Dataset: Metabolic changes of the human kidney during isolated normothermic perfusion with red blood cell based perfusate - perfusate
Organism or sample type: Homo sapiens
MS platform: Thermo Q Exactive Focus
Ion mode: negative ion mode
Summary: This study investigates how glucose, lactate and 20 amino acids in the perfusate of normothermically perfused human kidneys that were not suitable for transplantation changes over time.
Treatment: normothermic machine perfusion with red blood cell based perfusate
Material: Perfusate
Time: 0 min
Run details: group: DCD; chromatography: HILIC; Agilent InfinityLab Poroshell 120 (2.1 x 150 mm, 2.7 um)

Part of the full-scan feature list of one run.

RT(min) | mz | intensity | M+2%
12.37 | 278.929 | 2.0e5 | -
12.37 | 315.041 | 1.5e5 | -
12.37 | 373.906 | 1.5e5 | -
12.37 | 252.905 | 1.5e5 | -
12.37 | 163.024 | 1.4e5 | -
12.37 | 330.882 | 1.3e5 | -
12.37 | 157.050 | 1.1e5 | -
12.37 | 149.009 | 8.1e4 | -
12.37 | 190.035 | 6.4e4 | -
12.37 | 360.932 | 5.9e4 | -
12.37 | 191.092 | 4.5e4 | -
12.37 | 86.975 | 3.8e4 | -
12.37 | 399.838 | 3.3e4 | -
12.37 | 302.890 | 3.2e4 | -
12.37 | 605.955 | 3.2e4 | -
12.37 | 161.045 | 2.2e5 | -
12.37 | 177.040 | 1.9e5 | -
12.37 | 336.971 | 1.7e5 | -
12.37 | 296.895 | 1.6e5 | -
12.37 | 608.804 | 1.5e5 | -
12.37 | 530.817 | 1.3e5 | -
12.37 | 168.050 | 7.8e4 | -
12.37 | 521.980 | 6.8e4 | -
12.37 | 205.071 | 5.0e4 | -
12.37 | 239.016 | 4.5e4 | -
12.37 | 280.908 | 3.6e4 | -
12.37 | 338.950 | 3.0e4 | -
12.38 | 162.041 | 1.6e5 | -
12.38 | 175.021 | 1.6e5 | -
12.38 | 414.874 | 1.1e5 | -
12.38 | 115.003 | 8.3e4 | -
12.38 | 247.990 | 4.5e4 | -
12.38 | 221.104 | 3.9e4 | -
12.38 | 234.379 | 3.3e4 | -
12.38 | 229.119 | 1.0e5 | -
12.38 | 134.973 | 7.2e4 | -
12.38 | 140.009 | 4.3e4 | -
12.38 | 116.035 | 3.6e4 | -
12.38 | 334.869 | 3.1e4 | -
12.38 | 113.061 | 3.1e4 | -
